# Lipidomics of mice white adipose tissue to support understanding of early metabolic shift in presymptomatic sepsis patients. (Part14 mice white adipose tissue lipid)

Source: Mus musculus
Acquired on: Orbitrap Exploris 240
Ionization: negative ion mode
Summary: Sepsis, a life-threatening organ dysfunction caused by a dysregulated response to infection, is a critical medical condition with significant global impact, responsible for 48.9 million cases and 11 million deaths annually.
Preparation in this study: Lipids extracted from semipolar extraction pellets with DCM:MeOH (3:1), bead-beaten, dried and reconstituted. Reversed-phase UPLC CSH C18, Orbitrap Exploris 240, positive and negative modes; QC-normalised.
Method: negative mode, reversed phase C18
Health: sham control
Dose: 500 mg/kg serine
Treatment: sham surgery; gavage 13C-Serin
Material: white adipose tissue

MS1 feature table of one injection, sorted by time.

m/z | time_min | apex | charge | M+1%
729.473 | 11.38 | 2.5e5 | 1 | 41
692.327 | 11.38 | 1.6e5 | 1 | 50
643.526 | 11.39 | 1.7e5 | 1 | 38
616.507 | 11.40 | 2.5e5 | 1 | 47
611.470 | 11.40 | 1.4e5 | 1 | 43
871.654 | 11.41 | 1.8e5 | 1 | 55
840.612 | 11.51 | 1.4e5 | 1 | 64
255.822 | 11.52 | 2.3e5 | - | -
668.328 | 11.52 | 1.4e5 | 1 | 32
658.299 | 11.53 | 3.7e5 | 1 | 40
888.622 | 11.53 | 1.6e5 | 1 | 74
820.546 | 11.53 | 1.6e5 | 1 | 55
742.539 | 11.55 | 5.8e5 | 1 | 49
221.842 | 11.60 | 6.3e5 | - | -
758.330 | 11.61 | 3.2e5 | 1 | 45
768.359 | 11.67 | 1.6e5 | - | -
768.515 | 11.68 | 6.6e5 | 1 | 44
830.486 | 11.68 | 4.4e5 | 1 | 46
898.470 | 11.68 | 2.4e5 | 1 | 49
844.607 | 11.68 | 2.2e5 | 1 | 55
836.500 | 11.70 | 1.8e5 | 1 | 43
792.554 | 11.71 | 5.5e5 | 1 | 53
778.574 | 11.73 | 1.4e5 | - | -
730.539 | 11.74 | 4.2e5 | 1 | 49
836.545 | 11.77 | 1.3e5 | 1 | 48
1027.160 | 11.80 | 3.9e5 | 1 | 62
1025.161 | 11.81 | 4.3e5 | - | -
682.299 | 11.83 | 3.7e5 | - | -
219.845 | 11.87 | 9.6e5 | - | -
257.819 | 11.88 | 2.3e5 | - | -
207.837 | 11.89 | 5.6e5 | - | -
948.488 | 11.89 | 1.7e5 | - | -
882.622 | 11.90 | 9.4e5 | 1 | 52
492.109 | 11.91 | 2.7e5 | - | -
494.106 | 11.91 | 2.5e5 | - | -
818.531 | 11.92 | 4.5e5 | 1 | 52
880.501 | 11.92 | 3.0e5 | 1 | 50
734.330 | 11.92 | 2.5e5 | 1 | 54
886.518 | 11.92 | 1.6e5 | - | -
804.631 | 11.98 | 2.1e5 | 1 | 25
829.643 | 11.99 | 2.1e5 | - | -
803.628 | 12.01 | 3.8e5 | - | -
794.530 | 12.02 | 1.4e5 | 1 | 56
727.547 | 12.04 | 7.5e5 | 1 | 24
780.554 | 12.05 | 2.5e5 | 1 | 45
764.559 | 12.05 | 1.5e5 | - | -
770.326 | 12.06 | 1.3e5 | 1 | 54
1029.193 | 12.07 | 1.4e5 | 1 | 95
776.559 | 12.08 | 4.4e5 | 1 | 53
1079.187 | 12.08 | 2.0e5 | 1 | 102
965.194 | 12.10 | 3.1e5 | 1 | 88
710.310 | 12.10 | 1.6e5 | - | -
874.578 | 12.11 | 2.5e5 | 1 | 48
893.155 | 12.11 | 2.2e5 | 1 | 87
936.548 | 12.11 | 1.4e5 | 1 | 52
239.949 | 12.13 | 6.7e5 | 1 | 6
215.868 | 12.13 | 6.6e5 | - | -
225.897 | 12.13 | 5.8e5 | - | -
217.866 | 12.13 | 4.6e5 | - | -
229.920 | 12.13 | 4.4e5 | - | -
231.918 | 12.13 | 3.0e5 | - | -
686.293 | 12.13 | 2.3e5 | - | -
227.894 | 12.13 | 2.0e5 | - | -
205.988 | 12.13 | 1.7e5 | - | -
249.978 | 12.14 | 8.7e5 | - | -
692.327 | 12.14 | 4.0e5 | 1 | 45
352.853 | 12.14 | 3.3e5 | - | -
683.432 | 12.15 | 1.4e5 | 1 | 46
611.470 | 12.17 | 2.4e5 | 1 | 40
682.298 | 12.18 | 7.9e5 | 1 | 39
730.538 | 12.18 | 1.3e5 | 1 | 46
1025.161 | 12.19 | 4.6e5 | 1 | 95
890.595 | 12.30 | 1.4e5 | 1 | 57
708.314 | 12.40 | 2.4e5 | 1 | 38
718.342 | 12.40 | 1.4e5 | 1 | 47
710.311 | 12.44 | 2.3e5 | - | -
923.646 | 12.45 | 1.9e5 | - | -
758.329 | 12.47 | 2.2e5 | 1 | 56
890.561 | 12.47 | 1.5e5 | 1 | 48
752.559 | 12.48 | 2.9e5 | 1 | 58
884.568 | 12.48 | 1.9e5 | 1 | 47
1030.551 | 12.49 | 3.7e5 | - | -
1028.159 | 12.49 | 2.2e5 | - | -
768.359 | 12.49 | 1.9e5 | - | -
1098.540 | 12.49 | 1.5e5 | 1 | 50
824.578 | 12.49 | 1.5e5 | 1 | 48
963.567 | 12.50 | 3.0e5 | 1 | 37
859.659 | 12.50 | 1.6e5 | - | -
1092.523 | 12.50 | 1.6e5 | 1 | 44
916.567 | 12.50 | 1.4e5 | - | -
1037.230 | 12.51 | 4.3e5 | 1 | 65
1023.533 | 12.51 | 1.4e5 | 1 | 51
1025.161 | 12.53 | 3.8e5 | 1 | 98
968.580 | 12.53 | 3.3e5 | - | -
1037.581 | 12.53 | 1.4e5 | - | -
1054.155 | 12.54 | 7.6e5 | 1 | 81
1044.126 | 12.54 | 4.4e5 | 1 | 90
1064.185 | 12.54 | 4.0e5 | 1 | 84
822.578 | 12.54 | 3.9e5 | 1 | 47
835.615 | 12.54 | 3.5e5 | 1 | 16
